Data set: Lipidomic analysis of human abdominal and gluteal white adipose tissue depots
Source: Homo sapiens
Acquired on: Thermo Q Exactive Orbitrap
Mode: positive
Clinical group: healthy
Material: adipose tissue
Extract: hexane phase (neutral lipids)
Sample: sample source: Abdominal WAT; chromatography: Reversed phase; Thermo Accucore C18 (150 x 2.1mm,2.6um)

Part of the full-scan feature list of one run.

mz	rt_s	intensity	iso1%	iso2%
605.5133	838	2.0e5	-	-
813.6027	838	1.8e5	-	-
549.4887	838	1.5e5	-	-
409.3323	838	1.4e5	-	-
422.3272	838	1.3e5	-	-
253.1804	838	7.5e4	-	-
308.2802	840	8.7e4	-	-
766.6573	843	1.6e6	50	15
771.6127	843	1.4e6	51	15
737.5709	843	7.0e5	51	-
787.5869	843	2.5e5	50	-
269.2269	843	2.1e5	-	-
442.3026	843	9.1e4	-	-
469.3942	843	8.6e4	-	-
727.5294	846	9.9e5	-	-
734.6297	846	7.8e5	46	13
745.5970	846	3.4e5	46	-
356.2892	846	1.0e5	-	-
317.8861	846	8.3e4	-	-
307.1909	848	9.0e4	-	-
642.5682	851	6.2e5	41	-
740.6415	851	5.6e5	52	-
647.5058	851	4.8e5	58	-
777.6386	851	4.0e5	-	-
755.6560	851	3.8e5	-	-
439.1514	851	1.9e5	-	-
383.3164	851	1.6e5	-	-
273.2625	851	1.5e5	-	-
324.2177	851	1.3e5	-	-
641.8396	851	1.3e5	-	-
818.6894	851	1.3e5	-	-
571.4617	851	1.1e5	-	-
290.8673	851	1.1e5	-	-
902.7507	851	1.1e5	-	-
852.7315	851	1.0e5	-	-
659.9843	851	1.0e5	-	-
876.7305	851	1.0e5	-	-
427.8475	851	9.7e4	-	-
261.1117	851	9.3e4	-	-
776.6419	851	9.3e4	-	-
670.5634	851	8.7e4	-	-
333.3007	851	8.5e4	-	-
732.6149	854	1.6e6	50	-
436.3434	854	1.2e6	31	-
429.2411	854	1.0e6	24	-
701.4103	854	6.9e5	45	-
626.5743	854	3.3e5	-	-
681.4226	854	3.2e5	52	-
753.5462	854	2.1e5	-	-
709.5151	854	2.0e5	-	-
729.5195	854	1.7e5	-	-
692.8365	854	1.4e5	-	-
571.9318	854	1.2e5	-	-
372.1369	854	1.2e5	-	-
317.1157	854	1.1e5	-	-
336.3115	854	1.1e5	-	-
372.1670	854	1.1e5	-	-
442.1260	854	1.1e5	-	-
358.8548	854	9.8e4	-	-
351.1001	856	2.7e5	-	-
760.6438	856	1.6e5	-	-
919.8178	856	1.1e5	-	-
570.4383	856	9.5e4	-	-
270.2151	856	9.2e4	-	-
457.2724	856	8.3e4	-	-
620.5990	859	4.1e5	-	-
928.7632	859	1.0e5	-	-
326.2333	859	9.4e4	-	-
404.3017	859	8.4e4	-	-
486.3806	859	8.2e4	-	-
358.2018	862	2.3e5	-	-
573.8517	862	1.7e5	-	-
736.6102	862	8.9e4	-	-
479.2629	862	8.2e4	-	-
536.1674	865	1.6e5	-	-
270.2799	865	1.2e5	-	-
253.1805	865	1.1e5	-	-
342.8696	865	9.4e4	-	-
782.5847	867	4.3e5	-	-
765.5576	867	2.6e5	-	-
787.5398	867	2.2e5	-	-
417.3467	867	1.0e5	-	-
349.0610	867	8.3e4	-	-
784.6466	870	4.0e5	43	-
789.6017	870	2.3e5	-	-
414.2708	873	1.1e6	16	-
388.3432	873	9.4e4	-	-
719.8566	873	8.5e4	-	-
337.2358	873	7.6e4	-	-
694.5999	875	7.3e5	47	-
699.5554	875	5.2e5	41	-
559.5185	875	1.2e5	-	-
442.3026	875	1.1e5	-	-
879.7492	875	9.3e4	-	-
454.8670	875	7.6e4	-	-
720.6156	878	3.1e5	-	-
725.5713	878	2.4e5	-	-
455.3148	878	7.3e4	-	-
668.5844	881	9.6e5	44	-
301.1417	881	8.9e5	-	-
335.1261	881	7.3e5	-	-
673.5399	881	6.4e5	43	-
666.6052	881	5.4e5	48	-
671.5611	881	4.3e5	-	-
393.2994	883	5.4e5	25	-
787.6416	883	2.4e5	-	-
783.6912	883	1.2e5	-	-
352.2468	883	1.1e5	-	-
500.3960	883	1.0e5	-	-
838.6640	883	9.5e4	-	-
301.9010	883	8.5e4	-	-
377.3271	883	8.5e4	-	-
451.2314	886	3.2e5	25	-
437.8763	886	2.4e5	-	-
820.7042	886	9.7e4	-	-
627.5408	886	7.6e4	-	-
439.3800	889	4.1e5	-	-
721.6191	889	1.6e5	-	-
807.6915	889	1.1e5	-	-
507.1394	889	1.0e5	-	-
670.5633	889	9.9e4	-	-
257.1905	889	9.4e4	-	-
644.4957	889	8.3e4	-	-
508.5466	891	2.6e5	-	-
686.6222	891	2.1e5	-	-
889.6920	891	1.1e5	-	-
504.3914	891	1.0e5	-	-
328.3581	891	8.3e4	-	-
858.7203	894	1.6e5	-	-
863.6763	894	1.4e5	-	-
884.7377	894	1.2e5	-	-
415.1068	894	9.1e4	-	-
464.3752	894	8.0e4	-	-
654.6177	897	1.1e6	44	-
638.6576	897	7.0e5	45	-
758.6309	897	5.5e5	59	-
763.5865	897	3.7e5	51	-
605.5512	897	2.4e5	-	-
411.3479	897	1.6e5	-	-
911.7271	897	1.4e5	-	-
304.1551	897	9.5e4	-	-
364.3430	897	8.6e4	-	-
834.7200	899	1.2e6	59	-
839.6752	899	1.1e6	56	-
744.6150	899	3.7e5	57	-
634.6150	899	2.7e5	-	-
749.5707	899	2.0e5	-	-
855.6484	899	1.7e5	61	-
922.7726	899	1.4e5	-	-
808.7042	902	1.1e6	49	-
813.6595	902	1.1e6	54	-
365.1064	902	2.0e5	-	-
781.5577	902	1.1e5	-	-
619.5290	905	9.9e5	39	-
718.5997	905	2.4e5	-	-
521.4579	905	1.1e5	-	-
686.4408	905	9.9e4	-	-
614.5735	907	5.0e5	-	-
369.8887	907	1.8e5	-	-
915.7074	907	1.4e5	-	-
370.1294	907	1.3e5	-	-
746.6304	907	1.3e5	-	-
772.6460	907	1.1e5	-	-
298.2463	907	1.1e5	-	-
372.1670	907	1.0e5	-	-
906.2613	910	1.7e6	85	77
860.7357	910	1.1e6	59	-
865.6911	910	9.9e5	59	-
770.6302	910	3.5e5	-	-
881.6630	910	1.4e5	-	-
256.2641	910	1.3e5	-	-
546.8328	910	1.0e5	-	-
648.6308	913	9.5e5	47	-
878.7470	913	2.6e5	75	-
782.6876	913	2.5e5	-	-
583.8807	913	1.8e5	-	-
852.7304	913	1.5e5	-	-
659.4839	913	1.2e5	-	-
364.3429	913	1.0e5	-	-
490.8707	915	1.1e5	-	-
933.7958	915	1.1e5	-	-
476.3304	915	1.0e5	-	-
781.5770	918	6.2e5	-	-
930.7776	918	3.8e5	68	-
935.7359	918	1.6e5	-	-
615.9582	918	1.1e5	-	-
628.6018	921	1.7e6	40	-
815.6726	921	4.4e5	-	-
778.6568	921	4.3e5	50	-
799.6423	921	2.6e5	57	-
277.1290	921	1.5e5	-	-
255.1597	921	9.7e4	-	-
259.1911	921	9.2e4	-	-
912.7679	923	7.6e5	-	-
917.7228	923	6.6e5	61	-
409.3320	923	6.5e5	-	-
904.7621	923	5.3e5	63	-
383.3163	923	4.1e5	-	-
794.6880	923	3.4e5	57	-
804.6726	923	2.0e5	-	-
